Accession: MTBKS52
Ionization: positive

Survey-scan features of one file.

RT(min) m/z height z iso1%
15.16 102.096 1.3e1 - -
15.17 622.636 2.4e1 - -
15.17 244.894 2.4e1 - -
15.17 632.631 2.3e1 - -
15.17 113.522 1.3e1 - -
15.18 510.507 3.0e1 - -
15.18 624.650 2.5e1 - -
15.18 102.511 1.6e1 - -
15.19 101.512 4.6e1 - -
15.19 522.521 2.9e1 - -
15.19 338.351 2.8e1 - -
15.19 596.626 2.3e1 - -
15.19 532.495 2.2e1 - -
15.19 171.160 8.1e0 - -
15.20 453.792 3.3e1 - -
15.20 113.970 3.2e1 - -
15.20 604.598 2.2e1 - -
15.20 646.621 1.9e1 - -
15.20 607.592 1.6e1 - -
15.20 508.492 2.7e1 - -
15.20 560.522 2.6e1 - -
15.20 602.576 2.0e1 - -
15.20 179.001 9.7e0 - -
15.21 540.554 2.9e1 - -
15.21 494.811 2.1e1 - -
15.21 507.482 1.2e1 - -
15.21 631.628 1.1e1 - -
15.21 136.026 1.0e1 - -
15.21 671.661 8.1e0 - -
15.22 114.021 2.9e1 - -
15.22 146.988 2.7e1 - -
15.22 478.441 1.0e1 - -
15.22 215.901 9.1e0 - -
15.23 594.601 3.4e1 - -
15.23 568.591 2.3e1 - -
15.23 591.270 2.1e1 - -
15.23 482.491 1.5e1 - -
15.23 442.458 8.1e0 - -
15.24 101.016 3.6e1 - -
15.24 480.450 1.7e1 - -
15.24 101.969 1.5e1 - -
15.24 185.991 1.3e1 - -
15.25 522.509 3.5e1 - -
15.25 138.980 2.9e1 - -
15.25 498.512 2.2e1 - -
15.25 623.647 1.5e1 - -
15.25 154.977 1.4e1 - -
15.25 109.523 1.2e1 - -
15.25 274.915 1.1e1 - -
15.25 112.972 9.7e0 - -
15.25 225.998 8.1e0 - -
15.26 453.803 3.2e1 - -
15.26 548.529 3.2e1 - -
15.26 581.589 2.1e1 - -
15.26 492.464 1.9e1 - -
15.26 676.683 2.9e1 - -
15.26 532.486 2.0e1 - -
15.26 100.964 1.8e1 - -
15.26 341.913 9.1e0 - -
15.27 165.997 3.9e1 - -
15.27 560.533 2.8e1 - -
15.27 582.594 2.8e1 - -
15.27 572.524 2.1e1 - -
15.27 156.994 2.0e1 - -
15.27 579.568 1.9e1 - -
15.27 647.631 1.7e1 - -
15.27 302.899 1.7e1 - -
15.27 117.964 1.7e1 - -
15.27 593.579 1.3e1 - -
15.27 511.521 1.3e1 - -
15.27 112.856 5.3e0 - -
15.28 534.512 3.4e1 - -
15.28 526.544 3.2e1 - -
15.28 567.570 1.7e1 - -
15.28 672.671 1.7e1 - -
15.28 587.535 1.7e1 - -
15.29 634.651 3.0e1 - -
15.29 103.961 1.9e1 - -
15.30 538.541 4.6e1 - -
15.30 608.624 3.6e1 - -
15.30 658.642 2.0e1 - -
15.30 559.504 1.8e1 - -
15.30 614.521 1.4e1 - -
15.30 587.520 1.0e1 - -
15.30 158.988 8.1e0 - -
15.31 588.551 2.6e1 - -
15.31 183.970 1.8e1 - -
15.31 154.974 1.8e1 - -
15.31 224.997 1.8e1 - -
15.31 637.655 1.5e1 - -
15.31 274.919 1.4e1 - -
15.31 665.666 1.0e1 - -
15.31 138.985 3.3e1 - -
15.31 101.013 3.3e1 - -
15.31 590.581 3.3e1 - -
15.31 601.565 1.6e1 - -
15.31 563.559 1.6e1 - -
15.31 704.697 1.4e1 - -
15.31 633.613 1.3e1 - -
15.31 188.981 1.3e1 - -
15.32 580.589 3.6e1 - -
15.32 241.896 2.6e1 - -
15.32 551.552 2.3e1 - -
15.32 678.696 1.7e1 - -
15.33 524.527 4.4e1 - -
15.33 510.515 3.3e1 - -
15.33 574.538 2.8e1 - -
15.33 102.134 2.2e1 - -
15.33 484.491 1.8e1 - -
15.33 597.625 1.5e1 - -
15.33 521.486 1.5e1 - -
15.33 246.888 1.3e1 - -
15.33 240.895 7.1e0 - -
15.34 256.921 2.8e1 - -
15.34 607.610 2.4e1 - -
15.34 715.208 1.9e1 - -
15.34 591.577 1.7e1 - -
15.34 124.969 1.2e1 - -
15.34 493.450 8.1e0 - -
15.34 111.286 7.6e0 - -
15.35 564.552 4.4e1 - -
15.35 110.022 3.4e1 - -
15.35 638.661 2.2e1 - -
15.35 589.575 1.4e1 - -
15.35 708.683 1.2e1 - -
15.35 182.208 1.1e1 - -
15.36 606.609 3.5e1 - -
15.36 568.589 3.0e1 - -
15.36 651.663 1.4e1 - -
15.36 182.197 1.3e1 - -
15.36 720.725 1.2e1 - -
15.37 145.959 3.6e1 - -
15.37 510.498 3.2e1 - -
15.37 138.983 3.0e1 - -
15.37 286.916 2.1e1 - -
15.37 113.522 2.0e1 - -
15.37 492.469 1.7e1 - -
15.37 113.972 1.5e1 - -
15.37 273.174 1.4e1 - -
15.37 636.646 2.7e1 - -
15.37 541.562 1.7e1 - -
15.37 504.481 1.3e1 - -
15.37 530.470 1.0e1 - -
15.37 402.841 1.0e1 - -
15.37 517.467 8.1e0 - -
15.38 560.521 3.0e1 - -
15.38 658.629 1.9e1 - -
15.38 589.551 1.8e1 - -
15.39 526.545 3.9e1 - -
15.39 604.582 3.1e1 - -
15.39 648.659 2.9e1 - -
15.39 520.492 2.8e1 - -
15.39 466.442 2.2e1 - -
15.40 550.546 4.5e1 - -
15.40 142.993 3.6e1 - -
15.40 137.970 2.1e1 - -
15.40 587.547 1.7e1 - -
15.41 580.588 4.0e1 - -
15.41 338.345 3.9e1 - -
15.41 649.661 2.1e1 - -
15.41 663.667 1.8e1 - -
15.41 528.551 1.6e1 - -
15.41 514.526 1.6e1 - -
15.41 147.954 1.3e1 - -
15.41 111.974 9.7e0 - -
15.42 546.511 2.6e1 - -
15.42 525.528 1.9e1 - -
15.42 478.446 1.3e1 - -
15.42 115.969 3.6e1 - -
15.42 138.987 3.5e1 - -
15.42 654.608 1.8e1 - -
15.42 207.027 9.1e0 - -
15.43 577.552 2.9e1 - -
15.43 602.578 2.7e1 - -
15.43 512.522 2.4e1 - -
15.43 660.655 2.2e1 - -
15.43 507.478 9.1e0 - -
15.44 141.962 4.5e1 - -
15.44 576.557 3.4e1 - -
15.44 496.493 3.3e1 - -
15.44 622.638 3.1e1 - -
15.44 546.511 2.6e1 - -
15.44 100.964 2.3e1 - -
15.44 178.994 1.1e1 - -
15.44 685.638 7.8e0 - -
15.45 241.893 2.2e1 - -
15.45 103.964 1.9e1 - -
15.45 656.615 1.6e1 - -
15.45 561.528 1.5e1 - -
15.45 642.623 1.4e1 - -
15.45 456.462 1.1e1 - -
15.45 170.098 8.1e0 - -
15.46 618.599 3.3e1 - -
15.46 553.557 2.2e1 - -
15.46 149.030 1.4e1 - -
15.46 521.486 1.2e1 - -
15.46 102.096 1.2e1 - -
15.46 643.585 1.1e1 - -
15.46 454.455 8.1e0 - -
15.47 539.542 3.0e1 - -
